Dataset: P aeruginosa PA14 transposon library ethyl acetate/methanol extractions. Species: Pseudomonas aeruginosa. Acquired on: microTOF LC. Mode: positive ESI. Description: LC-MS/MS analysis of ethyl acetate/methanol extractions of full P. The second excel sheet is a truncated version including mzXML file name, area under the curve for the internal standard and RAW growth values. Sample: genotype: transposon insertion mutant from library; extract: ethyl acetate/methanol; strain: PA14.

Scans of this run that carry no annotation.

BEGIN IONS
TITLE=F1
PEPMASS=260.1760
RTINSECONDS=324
258.1530 10
201.0758 10
189.0766 28
188.0688 30
187.0637 20
186.0563 30
185.0925 12
176.0674 25
175.0643 100
173.1260 15
165.0948 12
161.0495 15
160.0723 18
159.0500 14
147.0703 43
146.0628 27
130.0794 17
70.0638 18
END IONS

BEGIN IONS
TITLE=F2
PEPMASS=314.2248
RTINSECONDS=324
312.2162 19
296.3268 8
271.1867 14
245.1208 8
213.0717 8
189.0810 11
188.0721 40
186.0583 36
183.0602 10
177.0732 9
176.0713 22
175.0627 100
174.0562 42
172.0793 12
162.0622 12
161.0981 12
159.0658 24
156.0815 12
147.0619 8
146.0628 14
133.0770 17
END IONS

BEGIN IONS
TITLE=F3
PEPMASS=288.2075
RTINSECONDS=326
286.1810 100
202.0875 9
189.0722 5
188.0714 39
187.0584 9
186.0542 50
184.0762 9
176.0694 5
175.0630 70
162.0569 5
159.0660 10
147.0685 14
146.0641 16
END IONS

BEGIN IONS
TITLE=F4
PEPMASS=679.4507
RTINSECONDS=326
551.3445 7
495.2665 9
379.1897 5
369.2883 5
320.2389 6
293.1278 11
275.1194 7
257.1025 7
239.0958 22
217.1854 13
201.0803 8
200.1766 11
199.1694 38
193.0857 5
182.1646 6
181.1574 40
179.0552 6
171.1366 51
171.0692 9
164.1544 8
163.1471 35
163.0620 5
154.1276 6
153.1277 100
153.0479 5
147.0661 8
143.0665 6
135.1195 15
129.0580 16
121.0742 5
115.0768 6
111.0492 15
101.0637 5
85.0294 6
83.0880 13
69.0698 7
END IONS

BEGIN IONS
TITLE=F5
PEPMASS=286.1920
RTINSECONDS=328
284.3348 14
268.1519 7
230.1294 5
213.1095 5
212.1057 8
203.0968 6
202.0863 20
201.0762 6
200.0762 6
198.0896 10
188.0730 20
187.0570 10
186.9881 6
186.0574 100
184.0797 4
177.0737 6
176.0722 8
175.0654 67
174.0550 11
173.0929 5
162.0591 5
160.0790 12
159.0699 13
157.0871 4
148.0729 4
147.0700 8
146.0605 20
143.0896 6
134.0939 5
130.0724 5
END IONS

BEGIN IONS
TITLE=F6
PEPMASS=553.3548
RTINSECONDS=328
526.3299 10
509.1584 9
508.9283 12
449.2812 12
409.2932 33
408.2841 21
407.2796 94
385.2191 9
379.1902 9
358.1890 19
357.1892 100
324.1522 11
293.2195 11
286.1787 8
274.1343 13
263.0101 6
238.1463 9
237.1466 6
226.2587 11
219.1440 9
213.1281 9
212.1336 7
211.1324 43
195.9931 6
185.0322 10
169.0414 9
130.1597 10
127.0157 11
END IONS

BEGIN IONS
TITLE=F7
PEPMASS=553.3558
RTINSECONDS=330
495.0760 10
492.2577 9
425.2836 8
411.0104 8
409.2931 40
408.2941 15
407.2839 78
399.2206 9
389.2605 12
385.2176 11
365.1605 10
359.1803 13
358.1870 26
357.1915 100
322.1700 13
305.1371 9
297.2500 13
291.0625 9
290.9321 10
286.1788 10
282.1281 9
281.1761 11
239.1606 10
212.1337 12
211.1339 97
187.0537 10
183.1470 12
177.0059 15
172.1467 11
169.1326 14
169.0466 32
163.1518 11
113.0485 11
END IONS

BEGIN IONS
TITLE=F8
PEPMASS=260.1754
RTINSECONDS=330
245.1115 12
216.1069 13
197.9971 13
188.0753 13
186.0568 29
176.0697 13
175.0665 100
162.0627 13
160.0646 19
158.0550 16
147.0741 18
146.0632 15
133.0627 18
END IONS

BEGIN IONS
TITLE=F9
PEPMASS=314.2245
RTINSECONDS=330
312.2033 16
296.2069 21
260.0621 18
244.1346 20
228.1034 25
200.0717 24
198.0778 29
189.0772 30
188.0736 52
187.0593 24
186.0586 89
179.0470 16
175.0646 83
174.0528 100
159.0699 20
154.0658 17
148.0652 23
147.0741 23
146.0666 39
134.0571 32
END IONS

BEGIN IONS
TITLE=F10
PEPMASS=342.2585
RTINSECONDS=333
340.4056 35
340.2604 35
282.2777 28
226.1148 35
201.0671 34
200.1102 64
199.0926 40
198.0955 98
188.0719 100
186.0653 24
185.0407 40
175.0647 80
174.0562 49
173.0676 33
172.0796 37
171.0694 40
166.1696 34
146.0717 19
143.0819 33
130.0651 87
END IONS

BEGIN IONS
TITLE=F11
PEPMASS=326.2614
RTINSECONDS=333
287.1066 18
229.1440 15
229.0765 12
227.0935 12
205.0727 15
198.0910 18
191.0277 12
188.0354 12
186.0914 29
185.0900 27
184.0784 58
179.0212 16
175.0522 20
173.8156 12
172.0785 62
169.0495 16
160.0725 16
159.0688 100
146.0631 12
85.0321 15
72.0409 21
END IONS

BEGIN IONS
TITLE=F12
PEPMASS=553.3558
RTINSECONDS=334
465.2707 5
427.1639 5
411.2659 5
409.2950 9
408.2875 17
407.2787 100
358.1959 16
357.1908 86
327.6504 5
315.1270 5
239.1704 11
237.1441 5
231.0490 4
229.1323 4
212.1299 7
211.1332 73
203.0242 5
199.1879 5
187.0683 9
181.1598 5
169.0566 6
164.1629 5
163.1436 4
END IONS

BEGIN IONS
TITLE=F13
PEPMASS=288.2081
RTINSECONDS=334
286.1809 100
202.0854 6
189.0782 5
188.0753 13
186.0560 68
176.0658 9
175.0648 43
172.0797 6
147.0709 6
146.0614 5
END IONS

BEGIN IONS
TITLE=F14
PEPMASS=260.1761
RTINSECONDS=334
258.1555 17
214.0876 24
202.0899 19
200.1067 30
189.0859 12
188.0659 19
186.0567 12
181.0654 13
177.0737 13
175.0674 100
172.0630 19
164.0894 17
160.0404 14
158.0629 22
147.0707 19
144.0443 21
END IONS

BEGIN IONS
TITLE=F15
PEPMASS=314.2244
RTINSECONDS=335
312.1982 46
281.0798 19
260.0929 21
227.0990 15
198.0957 23
189.0776 63
188.0728 100
186.0619 39
175.0646 74
174.0627 23
173.0845 19
172.0762 23
162.0545 27
159.0742 23
146.0654 18
END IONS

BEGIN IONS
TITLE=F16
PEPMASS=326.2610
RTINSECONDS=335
294.1371 18
289.1517 14
281.1440 14
271.1201 39
229.1249 17
219.0497 22
199.1017 15
197.1191 16
191.0367 17
188.0705 23
186.0915 21
185.0818 40
185.0194 10
184.0773 45
176.0743 21
175.0608 20
172.0762 100
168.0815 14
167.0748 16
159.0683 74
113.0011 21
98.9731 24
END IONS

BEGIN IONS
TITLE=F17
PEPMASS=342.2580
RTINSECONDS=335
340.2522 100
312.2032 23
286.1844 14
228.1226 24
226.0862 20
202.0980 23
188.0793 21
186.0567 34
185.0843 30
184.0797 42
175.0625 43
174.0502 21
169.0994 22
161.0823 21
159.0718 53
146.0632 22
130.0870 21
84.0827 48
END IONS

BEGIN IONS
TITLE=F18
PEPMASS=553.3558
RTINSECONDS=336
537.3248 6
535.3395 8
499.4677 7
479.2769 8
465.2454 8
464.4758 10
452.2264 8
450.3937 9
444.2598 9
423.2338 9
410.2801 6
409.2970 26
408.8292 6
408.2827 10
407.2769 57
385.2186 17
383.2053 10
367.1483 7
358.1970 17
357.1915 100
339.1252 7
329.1046 7
328.1003 9
323.1316 8
272.2064 6
240.1669 6
239.1580 15
238.1502 7
237.1440 6
235.1067 6
211.1297 62
200.1824 6
187.0575 21
181.1597 6
169.0457 8
153.1257 8
END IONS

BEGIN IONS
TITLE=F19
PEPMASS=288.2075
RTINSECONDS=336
286.1800 100
256.1298 5
240.1669 6
230.1293 4
228.1418 4
203.0920 10
202.0866 15
201.1124 4
200.0935 5
198.0896 11
188.0715 35
187.0593 25
186.0586 69
177.0906 4
176.0674 12
175.0630 86
174.0552 8
170.0954 6
161.0499 6
159.0769 4
158.0709 8
148.0729 5
147.0698 16
146.0593 17
104.0523 6
END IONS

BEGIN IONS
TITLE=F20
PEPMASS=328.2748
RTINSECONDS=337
326.2515 100
314.1997 6
271.1243 7
255.2328 5
249.0791 7
231.1264 9
228.0936 7
213.0908 6
187.2271 7
185.0851 15
184.0760 22
172.0767 16
159.0670 33
158.0549 8
149.8543 5
147.0045 7
146.1094 8
126.9151 8
112.9942 9
END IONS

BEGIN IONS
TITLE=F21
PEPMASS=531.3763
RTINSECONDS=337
531.3799 22
387.2006 6
306.1064 7
268.1622 6
243.1594 7
199.1703 14
197.1548 6
189.1472 6
182.1648 12
181.1603 50
179.1435 16
171.1415 31
163.1464 27
162.1356 7
161.1353 17
156.1455 14
154.1326 7
153.1289 100
138.1363 6
137.1299 35
135.1158 32
129.1291 6
125.0907 6
121.1024 5
115.0770 25
111.1220 8
111.0715 5
110.0662 7
107.0860 5
97.0674 10
95.0893 13
85.0263 6
83.0863 8
81.0749 12
69.0715 9
67.0613 9
END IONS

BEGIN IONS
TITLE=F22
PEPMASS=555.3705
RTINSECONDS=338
553.3337 60
537.3242 10
510.3810 13
479.2624 9
453.8629 14
439.2355 11
423.2014 8
410.2983 30
409.2921 100
408.2700 9
407.2768 26
385.2210 15
383.2039 9
358.1887 35
357.1875 79
352.3150 11
351.1555 10
344.3329 8
340.3232 10
313.0955 18
306.1395 8
287.1172 8
270.1920 10
268.1828 9
244.1242 10
239.1662 50
237.1432 41
225.1572 9
211.1334 32
197.0830 9
188.0615 9
187.0521 10
176.0656 10
169.0429 11
145.0556 8
123.1237 10
END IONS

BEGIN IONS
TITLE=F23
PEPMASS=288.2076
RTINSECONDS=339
286.1823 100
258.1430 6
229.1342 6
218.0787 5
202.0846 5
201.0844 7
200.0718 5
189.0818 7
188.0725 15
187.0561 11
186.0562 53
184.0797 6
176.0748 6
175.0655 37
174.0535 11
170.0952 4
147.0717 16
146.0644 22
130.0723 4
END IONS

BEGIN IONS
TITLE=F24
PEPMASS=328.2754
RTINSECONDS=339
326.3684 6
326.2475 100
271.1345 5
203.0603 5
199.0745 4
186.0849 10
185.0811 15
184.0748 12
172.0737 23
159.0693 16
END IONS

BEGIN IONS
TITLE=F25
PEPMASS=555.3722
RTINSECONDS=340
553.3434 11
549.1646 5
537.3391 6
511.2022 6
481.2880 6
465.2725 6
437.2874 6
413.2145 7
411.2024 7
410.3005 14
409.2915 100
392.2966 6
386.2275 7
385.2218 46
359.2039 6
358.1931 13
357.1881 52
337.1323 5
336.1383 6
327.1079 6
313.1721 6
313.0916 15
300.2351 5
296.1701 8
292.1723 6
288.1983 6
286.1891 5
271.1136 6
244.1541 6
242.1265 8
239.1615 37
211.1300 53
187.0577 5
181.1509 7
162.1354 6
127.0371 6
END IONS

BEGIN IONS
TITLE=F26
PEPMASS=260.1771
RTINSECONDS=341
258.1628 19
244.1640 16
203.0876 16
202.0896 14
188.0790 18
186.0580 39
176.0718 40
175.0621 100
147.0679 43
END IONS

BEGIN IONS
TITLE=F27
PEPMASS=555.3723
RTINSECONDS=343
553.3460 9
537.3438 7
465.2729 7
462.3353 6
437.2327 10
425.2162 9
423.2072 6
412.2166 6
411.2040 14
410.2905 21
409.2936 100
408.2752 6
407.2819 10
391.1489 5
387.7024 6
386.2229 8
385.2145 52
358.2151 7
357.1911 88
340.1236 13
338.1330 7
313.2627 6
313.0985 9
301.1418 6
296.1629 7
289.0865 6
288.1986 8
268.1622 7
240.1620 8
239.1631 37
212.1428 5
211.1306 55
187.0578 11
183.1774 5
169.0496 20
141.0762 6
END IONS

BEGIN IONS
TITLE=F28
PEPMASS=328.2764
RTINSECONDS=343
326.7242 5
326.2495 100
310.2241 7
273.1326 7
256.1808 7
245.0715 5
228.1418 8
214.1249 7
212.1614 6
203.0321 9
198.0867 9
188.0617 8
186.0903 15
185.0817 19
184.0769 41
175.0607 7
174.0945 6
173.0929 7
172.0789 65
160.0449 9
159.0663 49
137.0028 9
123.1238 9
END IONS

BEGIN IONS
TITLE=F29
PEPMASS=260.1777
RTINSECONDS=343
258.1433 12
235.0872 10
189.0669 13
188.0741 13
186.0556 11
175.0633 100
160.0645 11
159.0661 13
147.0706 33
146.0680 11
143.0819 10
136.0793 10
END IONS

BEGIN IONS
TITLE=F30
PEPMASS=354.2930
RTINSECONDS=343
352.2692 57
312.2256 14
270.0967 23
256.1645 15
227.1224 22
184.0797 25
175.0607 16
173.0794 48
172.0765 100
160.0807 24
159.0712 44
107.0645 19
END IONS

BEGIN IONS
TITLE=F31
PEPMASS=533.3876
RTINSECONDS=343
531.3790 10
380.2583 4
287.8308 5
277.1715 6
276.1643 8
275.1906 8
273.1537 6
199.1681 32
182.1638 30
181.1585 85
180.1402 5
172.1340 11
171.1391 51
164.1509 5
163.1493 83
157.1267 6
154.1326 7
153.1266 100
143.1048 8
135.1234 29
123.1168 5
121.0990 5
112.0882 6
111.0850 13
107.0876 12
98.1036 9
97.0663 23
95.0870 23
93.0745 7
87.0838 6
83.0863 19
81.0711 5
69.0752 5
END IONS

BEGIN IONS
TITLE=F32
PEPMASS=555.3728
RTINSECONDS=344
537.3333 6
535.3621 6
470.3467 13
451.2484 8
437.2216 7
427.2432 9
414.2475 8
413.2303 6
411.2130 10
410.2914 24
409.2949 100
407.2717 7
394.8289 8
391.3006 9
386.2194 9
385.2212 28
380.2836 9
378.2726 8
358.1911 7
357.1900 94
354.2806 9
339.1842 6
313.1051 17
300.2357 10
288.1989 7
286.2039 8
270.1808 6
240.0882 11
239.1664 31
236.0755 6
211.1299 44
202.1172 8
200.1826 8
187.0659 8
175.1115 9
169.0519 18
END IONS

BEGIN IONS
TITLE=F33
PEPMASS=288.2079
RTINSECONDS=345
286.1825 100
272.3329 6
272.1646 4
249.1497 6
214.0878 10
202.0862 6
201.0871 8
200.0711 8
191.0896 4
190.0953 4
189.0725 5
188.0788 27
187.0620 15
186.0561 51
185.0757 4
184.0798 13
183.0694 5
182.0876 7
177.0738 4
176.0709 10
175.0635 87
171.0696 7
161.0521 4
160.0728 6
159.0673 8
148.0697 6
147.0688 17
146.0602 18
131.0704 6
130.0798 7
END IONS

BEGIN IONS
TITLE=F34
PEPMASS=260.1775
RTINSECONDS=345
258.1436 32
245.1815 25
202.0809 15
189.0772 15
188.0664 29
187.0547 22
186.0569 29
176.0659 31
175.0659 100
174.0588 19
162.0546 14
157.0549 24
147.0717 44
146.0633 21
131.0704 14
END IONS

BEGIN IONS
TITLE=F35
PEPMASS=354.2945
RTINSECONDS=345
352.2726 30
313.1953 16
299.2205 21
284.1915 31
256.1708 16
240.1771 19
226.0960 18
212.1059 38
198.0958 23
186.1003 47
185.0757 22
173.0817 38
172.0740 100
159.0681 45
145.1020 23
END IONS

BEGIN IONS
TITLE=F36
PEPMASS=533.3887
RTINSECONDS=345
531.3760 6
529.8164 6
276.1646 6
258.1457 6
200.1556 5
199.1671 29
182.1746 5
181.1591 90
172.1372 4
171.1394 66
164.1548 13
163.1520 45
154.1317 10
153.1296 100
143.1050 4
135.1191 22
125.1056 5
123.1240 10
121.0980 5
115.0771 9
111.0851 5
109.9794 5
107.0878 7
97.0675 5
95.0871 6
81.0712 6
END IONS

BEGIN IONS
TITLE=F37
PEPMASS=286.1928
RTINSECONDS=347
284.3324 5
254.1442 4
230.1292 4
226.1339 4
214.2460 4
202.0801 9
201.0851 6
200.0696 12
198.1005 5
197.0830 5
188.0708 13
187.0577 13
186.0549 100
184.0737 6
176.0734 9
175.0637 49
174.0572 5
172.0879 4
159.0660 7
158.0591 5
147.0681 13
146.0622 7
132.0424 4
END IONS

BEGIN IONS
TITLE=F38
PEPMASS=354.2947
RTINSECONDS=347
352.2669 19
338.1279 15
244.1741 11
212.1426 9
198.0865 10
186.0901 14
185.0927 8
184.0709 19
173.0871 24
172.0781 100
160.0758 12
159.0703 29
124.1230 11
120.0595 11
END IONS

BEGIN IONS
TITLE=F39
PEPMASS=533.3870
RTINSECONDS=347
242.1563 4
200.1768 14
199.1705 54
182.1644 17
181.1597 99
173.1431 4
171.1400 59
164.1529 16
163.1501 83
154.1290 13
153.1292 100
147.0662 5
143.1062 4
135.1193 25
125.1081 5
121.0997 4
107.0887 11
103.0404 5
98.1062 6
97.0648 13
95.0888 6
END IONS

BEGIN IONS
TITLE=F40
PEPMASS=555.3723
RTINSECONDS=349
411.2151 4
410.2903 16
409.2916 100
385.2195 30
358.1933 9
357.1846 65
341.1262 4
288.1905 4
239.1609 14
211.1290 50
187.0587 12
169.0488 12
END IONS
